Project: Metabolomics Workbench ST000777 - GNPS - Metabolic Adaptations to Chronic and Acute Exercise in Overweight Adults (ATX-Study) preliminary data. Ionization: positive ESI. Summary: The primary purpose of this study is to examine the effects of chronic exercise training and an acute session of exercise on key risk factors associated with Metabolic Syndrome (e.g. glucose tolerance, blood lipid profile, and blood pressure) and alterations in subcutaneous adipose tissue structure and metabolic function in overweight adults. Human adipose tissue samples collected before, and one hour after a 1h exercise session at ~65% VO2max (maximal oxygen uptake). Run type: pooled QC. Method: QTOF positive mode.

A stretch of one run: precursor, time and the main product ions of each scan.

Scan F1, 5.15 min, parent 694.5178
ProductMz	height
184.0704	13.8
474.4729	2.5
492.4736	10.0
579.5302	46.1
579.5685	5.4
692.8601	3.0
694.5204	100.0

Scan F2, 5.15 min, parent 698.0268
ProductMz	height
146.9827	2.3
474.4646	3.1
514.4590	64.8
515.4662	3.4
638.4496	100.0
639.4598	10.4
695.3296	4.6
698.0341	2.3

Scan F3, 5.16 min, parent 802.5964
ProductMz	height
184.0733	27.9
743.4796	3.5
784.5857	100.0
802.5939	66.0

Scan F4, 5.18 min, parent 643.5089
ProductMz	height
223.0636	15.3
237.0765	19.7
238.0724	15.8
267.0025	22.3
267.0125	5.6
281.0397	5.7
281.0574	11.5
282.0486	5.7
355.0742	43.5
356.0680	100.0
371.0980	39.5
372.0958	70.9
372.1188	13.2
413.2826	97.3
429.0903	28.3
445.1147	25.2
445.1321	21.6
518.4720	46.7
523.3109	93.8
594.1674	25.0
626.4333	17.1

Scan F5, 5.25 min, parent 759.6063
ProductMz	height
184.0735	27.7
701.5589	100.0

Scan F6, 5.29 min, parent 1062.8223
ProductMz	height
184.0759	9.5
540.4818	5.2
664.4656	15.0
700.4915	5.9
701.5545	58.1
702.5550	2.4
702.5867	4.0
723.5430	75.5
724.5497	16.5
726.5154	4.8
804.0820	2.5
1002.7633	4.3
1062.8246	100.0

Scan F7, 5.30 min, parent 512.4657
ProductMz	height
133.0862	2.2
177.1152	3.9
327.2014	18.4
327.2182	10.5
510.8432	4.4
512.4665	100.0

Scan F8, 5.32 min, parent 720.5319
ProductMz	height
91.0537	0.6
162.9482	0.8
184.0701	3.5
184.0869	0.9
185.0765	1.9
280.2653	1.3
313.1438	2.0
346.0179	1.1
461.7879	3.0
500.4773	10.2
500.5060	3.7
518.4919	9.2
636.3951	1.0
680.4276	4.4
691.0021	6.1
691.4883	1.0
720.5340	100.0

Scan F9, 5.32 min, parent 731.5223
ProductMz	height
104.1091	9.4
184.0699	100.0
517.4536	62.9
723.5336	99.1

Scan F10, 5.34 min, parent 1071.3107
ProductMz	height
582.2460	1.1
720.5362	6.9
721.0198	5.9
723.5212	4.9
723.5554	0.6
812.5675	1.9
863.4798	1.9
863.5051	1.1
1030.0386	2.8
1071.3109	100.0

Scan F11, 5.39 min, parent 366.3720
ProductMz	height
83.0870	2.5
88.1146	27.0
201.0430	9.5
201.0535	2.9
223.1079	12.2
279.0924	100.0
349.3417	2.6

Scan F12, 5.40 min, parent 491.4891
ProductMz	height
83.0870	10.2
100.1130	100.0
101.1157	55.5
149.0243	12.1
491.4874	85.1

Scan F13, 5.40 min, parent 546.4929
ProductMz	height
100.1126	100.0
123.1149	7.1
473.4239	13.8

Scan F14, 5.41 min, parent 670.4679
ProductMz	height
105.0688	2.2
119.0809	6.9
119.0872	16.8
129.0502	3.2
267.2642	9.2
413.3170	2.9
413.3297	11.5
515.3768	8.0
519.3770	3.2
533.3364	3.3
533.3794	24.1
653.4417	100.0
670.4639	76.3

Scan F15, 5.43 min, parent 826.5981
ProductMz	height
184.0731	23.5
643.4705	18.4
767.4616	17.8
808.5851	100.0
826.5930	61.0

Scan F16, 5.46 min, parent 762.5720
ProductMz	height
184.0729	28.3
308.2894	2.1
413.2756	3.7
621.4667	4.6
621.4933	10.4
695.5871	2.9
703.4843	3.9
704.5280	100.0
724.5512	3.9
762.5830	89.7

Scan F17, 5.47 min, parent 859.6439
ProductMz	height
301.1358	2.0
413.2677	100.0
469.3378	5.0
469.3624	17.5
859.6357	51.3

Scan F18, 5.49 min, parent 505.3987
ProductMz	height
59.0601	8.5
59.0674	3.4
505.3929	100.0

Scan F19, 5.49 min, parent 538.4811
ProductMz	height
85.0279	4.9
88.1107	3.1
88.1178	2.5
520.3324	12.1
538.4859	100.0

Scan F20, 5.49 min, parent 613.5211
ProductMz	height
281.0511	1.8
327.2753	5.9
327.2964	16.8
355.0681	12.3
519.4924	5.0
613.5198	100.0

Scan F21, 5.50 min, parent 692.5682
ProductMz	height
86.0983	0.9
184.0730	31.4
185.0786	9.9
186.0756	7.8
187.0805	1.8
595.2466	1.7
692.5684	100.0

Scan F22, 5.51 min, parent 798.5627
ProductMz	height
149.0229	2.5
167.0361	2.7
184.0726	11.9
391.2825	13.3
520.4933	1.8
593.4994	1.2
613.5314	1.6
615.5142	0.6
738.4682	1.7
739.4724	3.4
798.5639	100.0

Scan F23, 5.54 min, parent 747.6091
ProductMz	height
124.9977	2.0
184.0728	44.0
430.3900	2.2
491.3660	1.6
519.4930	4.0
689.5585	50.8
711.5330	5.6
747.5995	100.0

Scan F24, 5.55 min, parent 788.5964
ProductMz	height
184.0749	26.4
519.4970	5.9
520.5004	4.7
605.4476	16.6
729.4414	22.2
730.5439	100.0
749.5486	10.0
788.5876	46.8

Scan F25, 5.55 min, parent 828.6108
ProductMz	height
124.9985	2.1
184.0735	30.6
185.0816	2.3
450.2822	3.3
526.3159	3.5
547.4629	2.7
643.4792	3.9
644.4714	3.9
645.4771	18.3
768.4727	2.1
769.4481	2.1
769.4760	8.0
810.5931	100.0

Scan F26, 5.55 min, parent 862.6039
ProductMz	height
184.0728	12.7
520.5211	15.0
594.4648	7.5
777.5236	43.6
804.5505	100.0
862.6125	30.1

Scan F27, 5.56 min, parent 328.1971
ProductMz	height
88.1255	3.0
98.9835	14.1
133.0856	21.8
311.1658	16.7
328.1923	100.0

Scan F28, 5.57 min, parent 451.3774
ProductMz	height
59.0612	18.4
177.0862	21.3
179.1077	5.3
191.1022	5.5
265.1736	6.5
451.3755	100.0

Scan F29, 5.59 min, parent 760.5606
ProductMz	height
184.0748	100.0
520.5007	10.7
571.4684	44.9
577.4595	5.6
577.4816	42.4
619.4725	29.2
702.5599	56.1
717.4433	6.3
742.5482	12.8

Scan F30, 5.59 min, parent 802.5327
ProductMz	height
146.9772	0.7
184.0730	1.6
597.4944	2.6
597.5198	0.6
619.4681	11.6
730.5434	0.8
743.4657	11.0
784.5502	0.7
800.0141	0.9
802.5311	100.0
